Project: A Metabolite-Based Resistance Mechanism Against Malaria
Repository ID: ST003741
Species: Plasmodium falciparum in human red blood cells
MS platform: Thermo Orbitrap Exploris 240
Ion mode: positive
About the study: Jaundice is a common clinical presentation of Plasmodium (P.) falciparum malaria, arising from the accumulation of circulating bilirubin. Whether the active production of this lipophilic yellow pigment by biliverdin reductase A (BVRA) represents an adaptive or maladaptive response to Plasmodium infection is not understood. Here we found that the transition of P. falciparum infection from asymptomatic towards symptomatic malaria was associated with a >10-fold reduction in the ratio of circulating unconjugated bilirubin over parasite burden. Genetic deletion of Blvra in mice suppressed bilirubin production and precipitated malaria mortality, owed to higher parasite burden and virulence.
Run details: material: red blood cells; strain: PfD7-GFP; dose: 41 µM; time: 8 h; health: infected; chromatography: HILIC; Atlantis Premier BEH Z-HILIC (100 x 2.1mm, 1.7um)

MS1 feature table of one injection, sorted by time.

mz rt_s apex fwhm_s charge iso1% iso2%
260.1059 327 5.5e4 20 - - -
124.0866 328 1.9e5 5 - - -
79.0210 329 2.6e5 29 - - -
83.0602 329 2.4e5 37 - - -
243.2791 329 5.8e4 35 - - -
140.0816 329 7.5e4 5 - - -
99.0551 329 5.3e4 9 - - -
144.0972 330 2.4e5 9 - - -
542.2056 330 6.5e4 15 1 32 -
217.1543 331 5.9e4 25 - - -
188.1390 332 3.1e5 7 - - -
123.0550 332 1.8e5 43 - - -
133.0986 332 9.4e4 6 - - -
74.0963 333 5.4e5 10 - - -
260.1236 333 7.1e4 12 - - -
700.1366 334 9.4e4 43 - - -
144.0977 335 3.1e5 11 - - -
133.0986 335 1.6e5 7 - - -
76.0391 336 2.8e5 15 - - -
69.0697 336 1.4e5 16 - - -
98.0710 336 5.7e4 9 - - -
138.1218 336 5.4e4 17 - - -
138.1155 337 2.6e5 11 - - -
145.0986 337 1.8e5 10 - - -
132.1059 337 1.1e5 11 - - -
457.2034 337 6.6e4 9 - - -
192.0394 337 6.1e4 8 - - -
175.0863 338 1.2e5 14 - - -
754.2868 338 9.5e4 21 - - -
527.2490 338 6.2e4 14 - - -
281.0294 338 5.5e4 11 - - -
188.1390 339 4.9e5 10 - - -
116.0816 340 8.0e4 13 - - -
176.1277 341 5.3e5 6 - - -
144.0979 341 3.1e5 15 - - -
454.2725 341 1.4e5 11 - - -
319.1155 341 7.0e4 18 - - -
234.0267 341 6.9e4 18 - - -
276.1007 342 4.5e5 20 - - -
185.9831 342 3.3e5 78 - - -
122.0710 342 2.9e5 24 1 7 -
461.3577 342 1.6e5 21 - - -
279.1334 342 1.3e5 13 1 15 -
203.1579 342 1.3e5 20 - - -
356.1220 342 1.0e5 32 - - -
266.1187 342 7.4e4 24 - - -
536.2453 342 7.0e4 11 - - -
794.5466 342 6.3e4 8 - - -
408.2057 343 5.2e5 8 1 16 9
144.0982 343 5.0e5 14 - - -
144.1051 343 3.9e5 19 - - -
759.2694 343 1.7e5 8 1 48 -
309.1182 343 1.7e5 8 - - -
266.1086 343 1.2e5 6 - - -
144.1089 343 1.1e5 4 - - -
267.1268 343 1.0e5 8 - - -
354.1023 343 7.5e4 6 - - -
316.1488 343 5.8e4 6 - - -
375.2093 343 5.3e4 16 - - -
118.0860 344 4.6e5 5 - - -
145.0986 344 2.1e5 8 - - -
90.0547 345 2.1e5 52 - - -
166.0835 345 2.0e5 20 - - -
195.1224 346 3.0e5 17 - - -
76.0391 346 2.6e5 4 - - -
184.0556 346 7.7e4 8 - - -
183.0607 346 6.9e4 11 - - -
111.0914 348 3.3e5 8 - - -
329.2065 348 7.4e4 8 - - -
186.1121 349 3.0e5 7 - - -
76.0391 349 2.1e5 4 - - -
145.0987 349 1.3e5 6 - - -
316.1471 350 5.8e4 12 - - -
277.1041 351 1.4e5 28 - - -
156.0417 353 3.6e5 4 - - -
189.0735 353 2.2e5 11 - - -
88.0754 353 1.5e5 48 - - -
171.0759 353 9.4e4 7 - - -
428.0489 353 5.4e4 25 - - -
194.1171 353 2.8e5 14 - - -
261.1803 353 1.7e5 11 - - -
374.2137 353 1.3e5 20 - - -
159.0913 353 1.0e5 12 - - -
316.1511 353 8.5e4 5 - - -
354.1041 353 8.4e4 19 - - -
382.1899 353 7.5e4 9 - - -
178.0859 353 6.9e4 12 - - -
104.1067 354 1.3e5 65 - - -
144.9819 354 7.5e4 60 - - -
274.1215 356 7.9e4 24 - - -
303.1908 357 4.7e5 10 1 16 -
433.2395 358 4.8e5 15 - - -
72.0806 358 1.2e5 18 - - -
733.2541 358 9.5e4 16 1 53 -
636.3336 358 6.7e4 12 1 59 -
162.1233 359 3.6e5 11 - - -
188.1276 359 1.8e5 5 - - -
100.1118 359 1.3e5 33 - - -
339.1397 359 6.2e4 19 - - -
185.9830 360 4.2e5 18 - - -
362.2219 360 2.1e5 19 1 14 -
316.1481 360 1.2e5 18 - - -
316.1765 360 5.3e4 15 - - -
171.0759 361 1.6e5 14 - - -
415.0776 361 9.0e4 13 - - -
240.0973 361 5.6e4 15 - - -
339.1459 362 4.2e5 29 - - -
372.0803 362 1.8e5 14 - - -
84.0441 362 8.4e4 9 - - -
282.1079 362 8.3e4 14 - - -
129.0655 362 5.9e4 17 - - -
162.1233 363 4.7e5 4 - - -
205.0967 363 4.7e5 4 - - -
317.1580 363 3.6e5 16 - - -
184.1327 363 3.4e5 6 - - -
79.0210 363 1.8e5 23 - - -
128.0815 363 9.0e4 13 - - -
354.1310 363 7.9e4 19 - - -
298.1502 363 7.7e4 16 - - -
118.0683 363 7.5e4 13 - - -
412.0750 363 6.5e4 18 - - -
355.1394 363 5.3e4 6 - - -
118.0887 364 5.4e5 10 - - -
631.3143 364 5.4e5 9 1 25 6
455.2214 364 2.5e5 16 1 18 -
471.1953 364 2.3e5 16 1 23 11
346.2329 364 1.8e5 13 1 23 -
355.1137 364 1.4e5 30 - - -
273.1206 364 7.7e4 13 - - -
508.0019 364 7.6e4 42 - - -
434.2431 365 9.7e4 15 - - -
84.0442 365 8.6e4 5 - - -
409.0549 365 7.5e4 14 - - -
84.0428 365 6.9e4 12 - - -
374.0757 365 6.3e4 12 - - -
230.1514 365 5.3e4 7 - - -
373.0780 366 1.9e5 16 1 16 -
465.2117 367 1.8e5 5 - - -
471.2253 367 9.6e4 7 - - -
257.1466 367 8.8e4 14 - - -
184.1328 367 4.3e5 8 1 11 -
119.0829 367 2.8e5 19 - - -
140.0679 367 1.8e5 20 - - -
83.0601 368 2.1e5 14 - - -
358.2330 368 1.4e5 10 1 31 -
177.1423 368 1.2e5 20 - - -
184.0899 369 1.0e5 12 - - -
195.1224 371 3.0e5 63 - - -
177.1342 371 2.8e5 7 - - -
383.1377 374 5.1e5 9 1 19 4
162.0758 374 8.2e4 13 - - -
241.1478 374 6.3e4 23 - - -
113.1071 375 2.0e5 33 - - -
151.0614 375 1.6e5 12 1 7 -
100.1118 375 1.1e5 18 - - -
60.0555 375 1.0e5 9 - - -
170.1172 375 9.8e4 17 1 14 -
614.2707 376 4.2e5 13 1 27 5
146.1649 376 3.3e5 28 1 9 -
152.0538 376 1.3e5 12 - - -
158.0676 376 9.1e4 13 - - -
109.0631 376 6.6e4 11 - - -
133.0315 378 2.1e5 11 - - -
138.0483 378 1.1e5 11 - - -
104.0526 378 1.1e5 13 - - -
278.1164 378 5.7e4 9 - - -
155.0685 379 8.6e4 13 - - -
83.0601 380 2.0e5 38 - - -
88.0755 380 1.9e5 18 - - -
90.0547 380 1.6e5 12 - - -
185.9830 381 4.8e5 19 - - -
145.1333 381 5.5e4 16 - - -
144.1018 382 4.6e5 5 - - -
184.9851 382 3.4e5 44 - - -
147.1142 382 8.1e4 6 - - -
146.1114 382 7.9e4 6 - - -
145.1081 382 6.1e4 11 - - -
87.0438 384 7.4e4 9 - - -
144.1017 385 3.7e5 7 - - -
240.1801 385 8.5e4 29 - - -
476.2495 386 7.6e4 8 1 30 -
146.1211 387 2.3e5 8 - - -
113.1071 387 1.9e5 4 - - -
139.1227 387 1.6e5 28 - - -
251.0692 388 4.0e5 14 1 9 5
70.0650 388 6.4e4 31 - - -
115.1227 389 1.1e5 18 - - -
170.0921 390 5.7e4 8 - - -
223.0306 391 9.3e4 12 - - -
194.1172 392 3.9e5 29 - - -
79.0210 392 1.5e5 82 - - -
171.1489 392 2.1e5 6 - - -
90.0547 392 1.7e5 23 - - -
186.1121 395 2.5e5 8 1 10 -
113.1071 395 2.3e5 8 - - -
171.1488 396 2.0e5 6 - - -
194.1171 397 4.0e5 10 - - -
144.1016 397 2.7e5 9 - - -
88.0754 397 2.2e5 6 - - -
139.1227 397 1.8e5 30 - - -
374.3006 397 9.1e4 43 - - -
393.3384 397 5.4e4 15 - - -
115.1227 398 1.6e5 12 1 8 -
90.0911 398 1.2e5 34 - - -
115.0863 399 6.4e4 33 - - -
171.1489 401 2.3e5 8 - - -
233.1491 401 5.8e4 7 - - -
241.1460 402 9.8e4 42 - - -
375.3210 402 6.3e4 23 1 26 -
176.1226 402 5.7e4 5 - - -
184.9852 404 3.7e5 38 - - -
242.1515 404 1.0e5 44 - - -
186.9806 404 1.6e5 97 - - -
168.0686 404 1.2e5 41 - - -
278.1164 405 1.6e5 8 1 12 -
174.0134 405 8.7e4 6 - - -
189.9873 405 8.1e4 7 - - -
346.1965 405 7.5e4 6 - - -
273.9990 405 6.2e4 6 - - -
212.1059 406 5.8e4 14 - - -
115.1227 407 1.4e5 15 - - -
241.1479 407 7.1e4 11 - - -
100.1118 408 1.2e5 35 - - -
88.0755 410 2.9e5 12 - - -
148.0965 411 1.1e5 13 - - -
246.0902 411 8.6e4 12 1 21 -
101.0594 412 4.5e5 4 1 12 -
588.2111 412 9.7e4 8 1 28 -
733.2541 412 8.9e4 10 1 52 -
131.0893 413 2.2e5 8 - - -
240.0087 413 1.2e5 12 - - -
84.0805 413 9.9e4 9 - - -
224.0348 413 9.3e4 8 - - -
319.1315 413 6.5e4 5 - - -
619.1625 413 5.5e4 17 - - -
100.0754 414 3.3e5 7 - - -
118.0834 414 1.7e5 6 - - -
144.9565 414 1.0e5 94 - - -
261.0375 414 8.6e4 10 - - -
220.0110 414 8.5e4 9 - - -
118.0813 414 6.6e4 4 - - -
190.9790 414 6.3e4 60 - - -
447.3420 414 5.6e4 11 1 26 -
291.0844 414 5.6e4 7 - - -
174.1120 415 2.4e5 4 - - -
122.0994 415 1.3e5 8 - - -
118.0889 415 1.1e5 6 - - -
242.9907 415 9.4e4 8 - - -
276.1549 415 8.8e4 18 - - -
167.0124 415 6.4e4 77 - - -
118.0837 416 1.2e5 5 - - -
162.1121 417 2.7e5 11 - - -
230.1131 417 1.0e5 10 - - -
182.0784 417 5.3e5 11 1 8 -
76.0391 417 1.4e5 110 - - -
171.1489 418 2.4e5 29 - - -
130.1587 420 4.1e5 81 1 10 -
176.1278 420 4.0e5 13 - - -
88.0754 420 3.4e5 10 1 6 -
70.0650 420 3.4e5 4 - - -
218.1495 420 2.0e5 12 1 12 -
115.1227 420 1.9e5 6 - - -
185.1281 420 1.1e5 6 - - -
375.3209 420 6.7e4 7 - - -
362.2279 420 6.5e4 5 - - -
161.0936 420 5.4e4 12 - - -
194.1172 421 3.8e5 12 - - -
60.0442 421 1.1e5 74 - - -
166.0859 421 5.8e4 64 - - -
186.1121 421 5.4e4 7 - - -
162.1121 422 3.8e5 8 - - -
194.1383 422 3.8e5 9 1 8 -
244.1109 422 2.5e5 10 1 12 -
225.1205 422 1.3e5 6 1 9 -
221.0917 422 1.2e5 12 - - -
284.2062 422 8.6e4 33 - - -
261.1303 422 6.2e4 31 - - -
279.0928 422 5.9e4 17 - - -
74.0784 423 2.2e5 5 - - -
64.0156 423 1.6e5 24 - - -
586.3210 423 1.0e5 18 1 22 -
120.0837 424 1.8e5 5 - - -
184.9851 425 3.4e5 6 - - -
175.1437 426 3.4e5 9 1 10 -
114.0659 427 2.0e5 116 - - -
64.0156 427 1.9e5 4 - - -
200.1278 427 1.5e5 15 1 14 -
237.0866 427 1.5e5 10 1 13 -
218.9932 427 5.9e4 12 - - -
74.0784 428 4.5e5 5 - - -
146.0809 428 1.1e5 7 - - -
287.0530 428 5.4e4 9 - - -
158.0921 428 1.8e5 8 1 12 -
117.0674 428 1.3e5 10 - - -
120.0837 429 3.4e5 6 - - -
170.9695 429 2.0e5 7 - - -
601.3179 429 1.7e5 6 1 25 -
160.0342 429 1.7e5 7 - - -
731.2384 429 1.1e5 9 1 51 -
294.1543 429 9.1e4 19 - - -
278.1164 429 7.2e4 10 - - -
425.0960 429 6.8e4 6 - - -
403.1139 429 5.8e4 10 - - -
240.9751 429 5.5e4 9 - - -
408.1308 429 5.5e4 6 - - -
176.0081 430 8.7e4 8 - - -
186.9434 430 8.2e4 10 - - -
585.3174 431 3.6e5 20 - - -
203.2226 432 2.0e5 15 1 12 -
146.1649 433 3.8e5 24 - - -
487.2138 434 5.8e4 11 1 23 -
157.1333 434 5.5e4 34 - - -
184.9852 435 3.4e5 19 - - -
113.1071 435 2.9e5 36 - - -
195.1225 435 2.7e5 23 - - -
188.1277 435 1.2e5 12 - - -
170.1172 435 9.8e4 11 - - -
90.9764 435 5.5e4 32 - - -
241.1479 436 8.0e4 21 - - -
217.1042 437 9.0e4 20 - - -
190.1434 437 6.6e4 6 - - -
193.0079 437 6.1e4 14 - - -
185.9831 439 4.9e5 15 - - -
115.1228 439 2.6e5 19 - - -
64.0156 439 2.1e5 20 - - -
90.0911 439 1.1e5 31 - - -
114.0911 439 9.7e4 39 - - -
83.0602 440 2.0e5 24 - - -
162.1084 440 8.6e4 6 - - -
194.1172 441 4.3e5 21 - - -
113.1071 441 3.0e5 19 - - -
139.1227 442 2.4e5 36 - - -
184.0941 442 1.7e5 7 1 7 -
123.0550 442 1.6e5 34 - - -
100.1118 442 1.2e5 33 - - -
143.1540 442 6.3e4 23 - - -
117.1384 442 6.5e4 21 - - -
219.0972 443 2.1e5 5 - - -
215.1387 444 3.0e5 6 1 12 -
171.1489 444 2.1e5 17 - - -
174.1122 444 1.1e5 7 - - -
240.1802 444 8.2e4 21 - - -
69.0446 444 6.5e4 87 - - -
165.0577 444 5.3e4 8 - - -
130.1588 445 4.2e5 28 - - -
184.1805 446 1.3e5 35 - - -
182.1648 446 9.6e4 25 - - -
173.0781 446 5.3e4 18 - - -
115.1227 447 2.8e5 12 - - -
116.1067 447 5.3e4 22 - - -
305.1477 448 1.1e5 3 - - -
415.2183 448 5.3e4 5 - - -
146.1649 449 4.3e5 7 1 9 -
368.2191 449 1.3e5 10 1 28 -
264.8440 449 8.5e4 5 - - -
258.8989 449 8.0e4 4 - - -
251.1362 449 6.2e4 6 - - -
218.1132 449 5.7e4 4 - - -
623.2733 449 5.5e4 7 - - -
203.2227 450 3.8e5 7 1 10 -
132.1017 450 3.5e5 4 - - -
103.0387 450 3.3e5 4 - - -
116.0704 450 2.8e5 17 - - -
230.1515 450 1.8e5 5 - - -
102.0911 450 1.3e5 4 - - -
163.1094 450 1.2e5 4 - - -
246.0161 450 6.3e4 5 - - -
210.1961 450 5.8e4 44 - - -
233.0782 451 3.8e5 8 1 8 -
241.1466 451 7.9e4 28 - - -
140.9945 451 7.3e4 4 - - -
315.1563 451 6.3e4 7 - - -
778.6394 451 5.5e4 5 - - -
351.0713 451 5.5e4 4 - - -
202.1434 452 1.7e5 7 1 14 -
165.0543 452 1.7e5 7 1 13 -
190.1434 452 1.5e5 6 1 11 -
277.1043 453 4.3e5 11 1 12 7
321.1304 453 1.4e5 11 1 17 -
176.1278 453 1.1e5 5 - - -
156.0419 453 9.6e4 8 - - -
459.3072 453 6.3e4 13 - - -
401.2657 453 6.2e4 9 - - -
509.8760 453 5.6e4 13 - - -
257.9925 454 4.5e5 13 1 9 15
264.0126 454 1.5e5 12 - - -
425.9149 454 1.0e5 14 - - -
341.9537 454 8.1e4 12 - - -
365.1564 454 6.7e4 11 - - -
347.1824 454 6.7e4 11 - - -
171.0744 454 6.4e4 7 - - -
445.2917 454 5.6e4 11 1 27 -
415.2813 454 5.6e4 10 - - -
111.0914 455 5.0e5 7 - - -
222.9401 456 4.1e5 5 1 6 11
530.2809 456 3.2e5 7 1 25 4
260.8960 456 2.3e5 5 - - -
344.8571 456 1.8e5 4 - - -
112.8955 456 1.7e5 7 - - -
568.2366 456 1.4e5 7 1 23 -
